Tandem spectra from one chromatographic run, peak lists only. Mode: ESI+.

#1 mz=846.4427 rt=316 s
strong (>30%): 437.1954
medium (5-30%): 415.2146 119.0912 281.1429 135.0857 438.2002 416.2171

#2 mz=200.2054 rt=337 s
strong (>30%): 200.2057
medium (5-30%): 88.0809 102.0983 116.1127

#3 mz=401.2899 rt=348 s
strong (>30%): 401.2907
medium (5-30%): 133.0693
weak (<5%): 283.2680

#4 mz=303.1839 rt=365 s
strong (>30%): 171.0185 153.0084 155.0245 137.0133
medium (5-30%): 121.0190 221.1075 172.0192 237.0972 157.0022 139.0284 154.0073 303.1860 173.0155 156.0240

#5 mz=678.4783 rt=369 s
strong (>30%): 247.2105 133.0911 291.2351 661.4542 678.4810 177.1186 89.0661
medium (5-30%): 165.0940 292.2437 273.2265 662.4576 163.1178 134.0922 87.0499

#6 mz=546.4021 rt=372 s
strong (>30%): 291.2353 247.2094 133.0910 89.0660 121.0705 165.0959 403.2323
medium (5-30%): 147.0845 529.3760 177.1167 209.1204 292.2385 248.2142 149.1009

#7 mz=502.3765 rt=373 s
strong (>30%): 247.2115 291.2367 165.0970 121.0692 133.0911 89.0659 359.2109
medium (5-30%): 485.3476 177.1173 209.1207 147.0886 85.1079 248.2162 122.0731

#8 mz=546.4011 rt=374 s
strong (>30%): 247.2098 291.2332 133.0908 121.0707 89.0658 165.0963
medium (5-30%): 529.3755 177.1177 403.2334 147.0865 209.1215 292.2421 135.0854 335.2654

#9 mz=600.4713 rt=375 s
strong (>30%): 133.0914 415.2572 89.0661 177.1169
medium (5-30%): 416.2592 221.1432 600.4713 134.0939 371.2304
weak (<5%): 178.1208 597.3900 90.0705 327.2073

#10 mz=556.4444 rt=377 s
strong (>30%): 133.0914 89.0659 371.2300 177.1173
medium (5-30%): 372.2340 134.0951 327.2045 221.1425 283.1774
weak (<5%): 107.0767 553.3664 87.0497 556.4462

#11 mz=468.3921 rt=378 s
strong (>30%): 133.0905 89.0658 283.1792 177.1163
medium (5-30%): 368.3556 239.1531 284.1801 195.1286 134.0932 311.2961 178.1197
weak (<5%): 465.3068 369.3595 151.1014

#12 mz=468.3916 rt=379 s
strong (>30%): 133.0906 89.0659 283.1784 177.1167
medium (5-30%): 368.3549 239.1536 284.1801 195.1272 311.2975 134.0942 90.0701 369.3601
weak (<5%): 178.1218 151.1034

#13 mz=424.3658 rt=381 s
strong (>30%): 89.0661 133.0914 239.1551
medium (5-30%): 177.1170 90.0710 151.0988 107.0760 195.1257 240.1539 324.3309 135.0990

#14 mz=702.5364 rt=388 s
strong (>30%): 133.0913 89.0654 503.3044 177.1166
medium (5-30%): 221.1393 504.3117 265.1667 459.2920

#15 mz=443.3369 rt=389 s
strong (>30%): 443.3372
medium (5-30%): 443.2887

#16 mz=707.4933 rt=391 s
strong (>30%): 707.4918
weak (<5%): 133.0900

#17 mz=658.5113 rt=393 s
strong (>30%): 133.0909 89.0667 177.1167 459.2860
medium (5-30%): 658.5109 460.2852 221.1424 265.1687 134.0941
weak (<5%): 178.1178 415.2583

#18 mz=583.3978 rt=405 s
strong (>30%): 583.3953
medium (5-30%): 117.0971 558.0294
weak (<5%): 581.2797

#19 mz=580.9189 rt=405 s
strong (>30%): 117.0973 429.2968 563.3864

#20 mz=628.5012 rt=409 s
strong (>30%): 133.0908 177.1161 415.2586 89.0661
medium (5-30%): 416.2621 625.0400 628.5097 90.0728 371.2245 134.0955 221.1407

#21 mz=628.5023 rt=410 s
strong (>30%): 133.0912 415.2572 177.1172 89.0658
medium (5-30%): 221.1447 371.2313 625.0363 628.5013 134.0950 416.2661 327.2063 239.1552 175.1027

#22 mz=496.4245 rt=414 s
strong (>30%): 133.0909 283.1793 89.0657 177.1170
medium (5-30%): 195.1275 134.0947 494.5745 284.1839 239.1496

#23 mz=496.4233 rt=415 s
strong (>30%): 133.0909 89.0658 283.1787 177.1163
medium (5-30%): 195.1281 284.1825 239.1530 494.5655 134.0944
weak (<5%): 107.0765

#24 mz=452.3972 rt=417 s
strong (>30%): 133.0913 239.1541 89.0652
medium (5-30%): 177.1148 195.1330

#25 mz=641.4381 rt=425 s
strong (>30%): 641.4378
medium (5-30%): 117.0953
weak (<5%): 389.2492 175.1379

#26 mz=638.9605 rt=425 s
strong (>30%): 175.1367 117.0955 118.1002

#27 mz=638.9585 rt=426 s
strong (>30%): 175.1377 117.0974 233.1776

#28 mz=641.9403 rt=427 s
strong (>30%): 641.9409
medium (5-30%): 117.0975
weak (<5%): 311.3022 175.1372

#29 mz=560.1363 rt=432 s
strong (>30%): 560.1343
medium (5-30%): 225.0638 301.0630 224.0695 286.0163 357.0746 300.0698 223.0661 358.0663 228.0506 356.0775 227.0515 226.0625 359.0603

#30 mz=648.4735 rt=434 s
strong (>30%): 441.2966 347.1801 147.1218 175.1391 291.1194 117.0948
medium (5-30%): 591.4032 442.2978

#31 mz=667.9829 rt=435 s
strong (>30%): 117.0964 311.2947 186.1288 496.2839 175.1374 664.4784 291.2178 132.1079 255.1644

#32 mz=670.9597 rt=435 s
strong (>30%): 670.9635
medium (5-30%): 117.0958 175.1368
weak (<5%): 668.1213 313.2030 233.1777 371.2473

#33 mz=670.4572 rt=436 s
strong (>30%): 670.4588
weak (<5%): 667.4587 117.0961 175.1392 244.1661 313.2052 447.2949

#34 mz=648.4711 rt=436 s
strong (>30%): 648.4660 347.1824 441.2922 117.0971
medium (5-30%): 175.1389 147.1269 403.2370 189.1680 442.3021 348.1864 385.2333

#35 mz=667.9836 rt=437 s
strong (>30%): 117.0959 175.1379
medium (5-30%): 186.1283 313.2028 496.2710 233.1708

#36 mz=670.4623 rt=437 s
strong (>30%): 670.4588
weak (<5%): 117.0958 668.1229 186.1316 313.2004 233.1859 563.3850 175.1388 545.3657 667.4535

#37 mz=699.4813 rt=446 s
strong (>30%): 699.4791
medium (5-30%): 117.0966
weak (<5%): 175.1387 233.1759 215.1490 81.0361 118.1003 291.2271 389.2433 234.1803 186.1291 679.4603

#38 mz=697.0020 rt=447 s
strong (>30%): 117.0958 233.1790 175.1382
medium (5-30%): 291.2213 186.1306 81.0378

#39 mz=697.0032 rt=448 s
strong (>30%): 117.0972 175.1378 233.1791
medium (5-30%): 447.2950 621.4197 313.2003

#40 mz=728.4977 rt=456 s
strong (>30%): 728.5006
medium (5-30%): 117.0964 175.1378
weak (<5%): 685.4340 186.1268 389.2491 233.1783 686.4423 429.2843

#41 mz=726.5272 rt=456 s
strong (>30%): 117.0960 175.1368 685.4323 233.1797
medium (5-30%): 551.5072 186.1246 313.2003 81.0388 255.1629 545.3802 215.1481 487.3318

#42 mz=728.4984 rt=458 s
strong (>30%): 728.5003
medium (5-30%): 117.0964
weak (<5%): 175.1382 685.4404 157.1084 233.1810 186.1277 389.2544 215.1508 447.2865 563.3777 99.0834

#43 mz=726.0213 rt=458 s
strong (>30%): 117.0968 175.1373 551.5115 233.1766 186.1282 685.4345 176.1393 291.2175
medium (5-30%): 115.0798 447.2919 505.3367 429.2816 389.2546 552.5171

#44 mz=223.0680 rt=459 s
strong (>30%): 209.0169 207.0366 191.0066
medium (5-30%): 210.0185 169.0398 151.0292 91.0660

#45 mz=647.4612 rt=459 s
strong (>30%): 647.4608
medium (5-30%): 441.2969 347.1801
weak (<5%): 147.1218 442.2967 348.1815 403.2439 385.2377 291.1201 189.1669 591.3946 386.2474

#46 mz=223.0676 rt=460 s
strong (>30%): 209.0155 207.0369 191.0057
medium (5-30%): 169.0399 151.0283

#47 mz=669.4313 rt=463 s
strong (>30%): 669.4340
medium (5-30%): 646.4315 87.0502 667.8031
weak (<5%): 667.4490

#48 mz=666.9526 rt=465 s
strong (>30%): 87.0511 646.4221 117.0971 552.3295 495.2634 203.1360

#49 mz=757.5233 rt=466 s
strong (>30%): 757.5208
medium (5-30%): 117.0962 175.1375
weak (<5%): 233.1794 291.2182 186.1327 157.1079 713.3951 389.2528 313.2025 487.3265 255.1640 371.2433 712.3690

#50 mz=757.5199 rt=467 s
strong (>30%): 757.5222
medium (5-30%): 117.0967 175.1386
weak (<5%): 186.1287 389.2554 313.2023 331.2076 233.1773 487.3311 215.1500 371.2415 118.0997 244.1716 429.2820

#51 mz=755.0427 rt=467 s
strong (>30%): 711.3812 117.0963 710.3867 712.3842 175.1400 233.1805
medium (5-30%): 291.2243 313.2007 371.2421 118.0972 487.3287 215.1505 87.0497 255.1574

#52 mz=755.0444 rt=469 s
strong (>30%): 711.3807 175.1365 117.0966 710.3864 712.3800
medium (5-30%): 233.1786 713.3914 389.2557 186.1313 99.0892 291.2191 215.1492 429.2846 81.0408

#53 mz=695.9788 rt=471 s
strong (>30%): 87.0503 261.1745
medium (5-30%): 675.9410 693.4683 229.1461 675.4511

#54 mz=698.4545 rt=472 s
strong (>30%): 698.4531
medium (5-30%): 87.0506 675.9485
weak (<5%): 203.1290 675.4430 676.4567 355.0764

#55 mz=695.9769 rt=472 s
strong (>30%): 87.0502
medium (5-30%): 203.1315 675.4502 675.9415 693.4677 175.1379

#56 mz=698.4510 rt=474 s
strong (>30%): 698.4562
medium (5-30%): 203.1339 675.4547 675.9519 87.0490

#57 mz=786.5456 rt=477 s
strong (>30%): 786.5422
medium (5-30%): 117.0970 175.1391
weak (<5%): 186.1288 233.1788 389.2578 291.2226 176.1397 371.2385

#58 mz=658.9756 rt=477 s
strong (>30%): 136.0677 99.0849 117.0963

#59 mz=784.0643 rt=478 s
strong (>30%): 233.1779 117.0972 175.1390 186.1281
medium (5-30%): 157.1105 215.1521 99.0855 331.2180 291.2148 429.2816 389.2509

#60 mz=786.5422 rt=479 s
strong (>30%): 786.5406
medium (5-30%): 117.0970 175.1358
weak (<5%): 186.1297 233.1778 255.1567 313.2028 447.2886 215.1492 244.1681 783.5305 563.3776 621.4226 187.1343

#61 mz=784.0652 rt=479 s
strong (>30%): 175.1375 117.0965 233.1790 291.2223
medium (5-30%): 389.2545 429.2856 99.0871 186.1295 234.1824 505.3399

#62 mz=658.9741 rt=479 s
strong (>30%): 157.1255
medium (5-30%): 175.1382 117.0958

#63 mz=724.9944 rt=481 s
strong (>30%): 87.0509
medium (5-30%): 203.1317 175.1403 685.4392

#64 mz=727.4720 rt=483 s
strong (>30%): 727.4776
medium (5-30%): 87.0502
weak (<5%): 341.1893 203.1314

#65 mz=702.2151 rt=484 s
strong (>30%): 355.0728 299.0659 223.0679 359.0317 356.0737
medium (5-30%): 371.1044 285.0126 429.0913 357.0708 225.0474 360.0327 300.0651 297.0860 281.0540

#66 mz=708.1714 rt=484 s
strong (>30%): 357.0710 708.1727 223.0678 355.0715 356.0725 361.0298 358.0717 299.0639 301.0651 300.0671 225.0660
medium (5-30%): 373.1034 287.0103 362.0304

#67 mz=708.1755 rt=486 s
strong (>30%): 708.1725 301.0618 358.0733 357.0672 356.0711 355.0722 361.0265 300.0637 223.0695 225.0633 360.0341 299.0672 359.0661
medium (5-30%): 287.0085

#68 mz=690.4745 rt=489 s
strong (>30%): 690.4742
medium (5-30%): 687.4728 687.1379 157.1286
weak (<5%): 686.8149 215.1712 190.9046 99.0870 687.8192

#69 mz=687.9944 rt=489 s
strong (>30%): 157.1277 685.4337 190.9021 117.0966 686.4577 99.0856 686.1230 371.2454 158.1331 115.0820 175.1418

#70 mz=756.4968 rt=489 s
strong (>30%): 756.4953
medium (5-30%): 87.0512 203.1342 712.3821
weak (<5%): 733.4938 475.3002 221.9314

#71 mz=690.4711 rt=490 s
strong (>30%): 690.4730
medium (5-30%): 687.1353 687.4739 157.1290 686.8029 687.8058
weak (<5%): 99.0869 429.2848

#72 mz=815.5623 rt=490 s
strong (>30%): 815.5652
medium (5-30%): 117.0963 175.1382
weak (<5%): 233.1828 186.1272 389.2552 81.0365 115.0802 313.1967 331.2104 255.1558 234.1774 215.1474 795.5444

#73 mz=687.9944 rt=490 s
strong (>30%): 157.1272 190.9072 341.2009 117.0952

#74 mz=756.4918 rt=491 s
strong (>30%): 756.4946
medium (5-30%): 87.0506 712.3728 203.1323 733.4943 200.1281
weak (<5%): 320.2211 713.3788

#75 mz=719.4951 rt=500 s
strong (>30%): 719.4949
medium (5-30%): 157.1271
weak (<5%): 215.1667 390.8987 158.1323

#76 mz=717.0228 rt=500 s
strong (>30%): 157.1284 99.0851 117.0954 215.1684

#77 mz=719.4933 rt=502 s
strong (>30%): 719.4922
medium (5-30%): 157.1286 99.0882

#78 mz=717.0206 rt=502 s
strong (>30%): 157.1259 429.2816

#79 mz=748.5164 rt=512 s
strong (>30%): 748.5186
medium (5-30%): 157.1245

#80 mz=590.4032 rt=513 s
strong (>30%): 590.4042 587.5505 588.5519
medium (5-30%): 588.3866

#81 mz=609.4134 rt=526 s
strong (>30%): 609.4163
medium (5-30%): 606.4279 117.0978 175.1386

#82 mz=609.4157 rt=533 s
strong (>30%): 609.4154
weak (<5%): 117.0964 285.0101 371.2360 389.2548 175.1388 380.2520 80.9535 467.3142 291.2226

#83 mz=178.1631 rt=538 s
strong (>30%): 149.1246 178.1638
medium (5-30%): 148.1164 134.1013 150.1272
weak (<5%): 135.1081

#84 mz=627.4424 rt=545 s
strong (>30%): 624.0364 355.0750 117.0962 175.1386 625.0414
medium (5-30%): 223.0650 299.0589 285.0100 233.1800 447.3057

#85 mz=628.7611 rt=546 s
strong (>30%): 628.7623
medium (5-30%): 117.0977 355.0704
weak (<5%): 223.0691 467.3136 371.2347 233.1787 496.8368 429.2856

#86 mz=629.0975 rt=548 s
strong (>30%): 629.0950
weak (<5%): 175.1367 233.1777 355.0758 447.2947 525.3502 117.0981 313.2000 389.2552 505.3341 357.0748 487.3180 356.0749 299.0650

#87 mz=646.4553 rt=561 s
strong (>30%): 117.0965 175.1368
medium (5-30%): 186.1287

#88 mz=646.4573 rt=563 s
strong (>30%): 429.2850 313.2047 117.0988 175.1374 380.2445

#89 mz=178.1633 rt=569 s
strong (>30%): 149.1245 178.1631
medium (5-30%): 148.1170 135.1095 150.1273 134.1013

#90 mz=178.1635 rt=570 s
strong (>30%): 149.1240 178.1640
medium (5-30%): 148.1175 135.1114 150.1286
weak (<5%): 91.0586 134.1022

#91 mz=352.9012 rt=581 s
strong (>30%): 230.1438 148.0917
medium (5-30%): 124.0906 231.1488 254.1432 90.9834 158.9694 172.0925
weak (<5%): 80.9540

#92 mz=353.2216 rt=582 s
strong (>30%): 230.1436 148.0928
medium (5-30%): 124.0921
weak (<5%): 254.1440 149.0933 213.1139 231.1478

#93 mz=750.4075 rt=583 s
strong (>30%): 709.3804 710.3847 711.3817
medium (5-30%): 712.3800
weak (<5%): 226.9552

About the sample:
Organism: Staphylococcus aureus
Mass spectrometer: maXis
Preparation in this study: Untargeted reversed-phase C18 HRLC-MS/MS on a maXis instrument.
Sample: method: RP-C18 untargeted LC-MS/MS, maXis; medium: RPMI
Data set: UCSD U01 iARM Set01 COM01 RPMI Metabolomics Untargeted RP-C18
